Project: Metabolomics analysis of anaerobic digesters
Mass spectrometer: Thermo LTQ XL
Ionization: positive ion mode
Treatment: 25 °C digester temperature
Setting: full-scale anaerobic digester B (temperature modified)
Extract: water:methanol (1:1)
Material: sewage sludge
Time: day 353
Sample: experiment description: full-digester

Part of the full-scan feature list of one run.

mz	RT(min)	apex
224.185	0.73	2.7e4
531.365	0.73	1.1e4
459.307	0.73	1.1e4
473.323	0.73	9.7e3
328.321	0.73	8.7e3
424.363	0.74	4.5e5
438.379	0.74	1.4e5
490.352	0.74	1.4e5
536.284	0.74	4.0e4
249.170	0.74	3.0e4
407.337	0.74	2.8e4
445.292	0.74	2.8e4
231.159	0.74	2.7e4
295.120	0.74	2.2e4
104.992	0.74	1.3e4
368.316	0.74	1.2e4
266.196	0.74	9.9e3
329.193	0.74	8.4e3
149.022	0.74	8.4e3
286.237	0.76	9.8e4
396.332	0.76	4.9e4
324.238	0.76	3.5e4
410.348	0.76	1.7e4
554.462	0.77	7.3e4
502.373	0.77	7.0e4
612.504	0.77	4.6e4
569.431	0.77	4.3e4
382.280	0.77	4.2e4
540.410	0.77	3.8e4
511.389	0.77	3.0e4
159.043	0.77	2.2e4
556.405	0.77	2.2e4
115.075	0.77	1.7e4
142.016	0.77	1.7e4
296.258	0.77	1.6e4
272.222	0.77	1.2e4
172.133	0.77	1.1e4
482.405	0.79	1.4e5
496.420	0.79	1.2e5
144.982	0.79	1.2e5
216.196	0.79	7.4e4
146.980	0.79	5.7e4
316.284	0.79	5.2e4
440.321	0.79	3.6e4
598.452	0.79	3.2e4
614.448	0.79	2.0e4
111.066	0.79	1.9e4
333.243	0.79	1.9e4
195.138	0.79	1.6e4
297.242	0.80	3.4e5
468.389	0.80	3.2e5
309.227	0.80	2.9e5
512.414	0.80	2.4e5
500.379	0.80	2.1e5
442.337	0.80	1.6e5
293.211	0.80	1.6e5
558.421	0.80	1.5e5
526.430	0.80	1.5e5
578.437	0.80	1.4e5
384.296	0.80	1.4e5
299.258	0.80	1.3e5
367.269	0.80	9.0e4
540.446	0.80	7.5e4
642.515	0.80	7.1e4
598.488	0.80	7.0e4
546.400	0.80	6.3e4
287.117	0.80	6.2e4
440.359	0.80	6.0e4
656.531	0.80	4.1e4
331.209	0.80	3.0e4
577.429	0.80	2.3e4
295.227	0.82	2.4e5
600.467	0.82	2.0e5
311.222	0.82	1.6e5
556.441	0.82	1.5e5
549.416	0.82	1.5e5
570.457	0.82	1.4e5
607.457	0.82	1.4e5
614.483	0.82	1.3e5
616.462	0.82	1.1e5
393.311	0.82	1.1e5
193.143	0.82	1.1e5
491.374	0.82	1.0e5
732.547	0.82	9.3e4
628.499	0.82	9.2e4
284.222	0.82	8.5e4
237.169	0.82	8.2e4
269.211	0.82	7.8e4
279.232	0.82	6.6e4
484.384	0.82	6.5e4
324.070	0.82	6.3e4
571.429	0.82	5.9e4
313.237	0.82	5.9e4
590.426	0.82	5.2e4
584.473	0.82	5.1e4
790.590	0.82	5.1e4
557.414	0.82	4.8e4
309.206	0.82	4.4e4
498.363	0.82	4.1e4
458.333	0.82	4.0e4
528.391	0.82	3.8e4
246.206	0.82	2.5e4
282.242	0.82	2.4e4
267.196	0.82	2.3e4
383.263	0.82	2.3e4
198.149	0.82	1.7e4
114.091	0.83	4.5e4
408.332	0.83	4.1e4
244.191	0.83	4.0e4
776.574	0.83	3.3e4
308.096	0.83	2.3e4
289.162	0.83	2.2e4
66.149	0.83	1.9e4
378.322	0.83	1.8e4
268.097	0.83	1.8e4
301.216	0.83	1.8e4
256.263	0.85	5.5e4
485.356	0.85	3.4e4
536.389	0.85	2.8e4
140.001	0.85	2.0e4
372.223	0.85	1.9e4
165.109	0.85	1.7e4
416.249	0.85	1.7e4
60.044	0.86	4.1e5
286.274	0.86	1.0e5
358.343	0.86	3.8e4
290.269	0.87	4.2e5
406.202	0.87	1.6e5
326.378	0.87	6.1e4
123.091	0.89	1.0e5
274.274	0.89	2.3e4
332.331	0.89	2.0e4
316.211	0.89	1.9e4
279.159	0.89	1.1e4
242.284	0.90	2.2e5
304.299	0.90	1.7e5
101.071	0.90	4.4e4
270.315	0.90	2.8e4
356.352	0.90	1.5e4
358.368	0.92	2.0e4
118.086	0.92	1.8e4
330.337	0.93	2.0e4
380.337	0.93	9.3e3
227.175	0.95	3.7e4
165.113	0.95	1.3e4
336.311	0.95	9.8e3
124.086	0.97	1.8e4
377.326	0.98	1.0e4
114.091	1.01	1.9e4
408.368	1.01	9.5e3
404.206	1.06	9.3e3
391.284	1.06	8.5e3
285.047	1.09	5.5e4
287.117	1.09	2.4e4
232.043	1.09	1.8e4
122.096	1.09	1.3e4
731.999	1.09	9.0e3
59.060	1.10	4.4e5
306.264	1.10	1.7e4
130.159	1.10	1.0e4
74.096	1.12	4.7e4
394.352	1.12	1.6e4
223.154	1.12	1.0e4
710.072	1.12	8.6e3
177.043	1.13	1.4e5
557.445	1.13	8.9e3
127.050	1.15	1.9e4
342.044	1.16	2.7e4
714.063	1.16	1.3e4
285.032	1.16	8.6e3
59.060	1.18	3.6e5
711.070	1.18	1.6e5
717.061	1.18	8.6e4
283.050	1.18	3.7e4
287.044	1.18	3.3e4
336.053	1.18	3.0e4
719.058	1.19	3.8e4
707.076	1.19	2.3e4
89.059	1.19	1.8e4
496.420	1.19	1.0e4
267.180	1.19	9.7e3
141.066	1.19	9.3e3
83.060	1.21	5.6e4
207.159	1.21	1.5e4
299.258	1.21	8.7e3
459.350	1.22	1.1e4
105.090	1.22	9.4e3
168.123	1.24	6.7e4
217.104	1.24	4.4e4
151.096	1.25	1.8e5
297.242	1.25	1.6e4
503.376	1.25	1.3e4
165.113	1.25	1.2e4
173.078	1.27	1.5e4
215.175	1.30	1.1e4
70.065	1.30	9.9e3
181.037	1.31	2.8e4
88.063	1.33	1.5e4
127.050	1.33	1.1e4
144.982	1.34	3.2e4
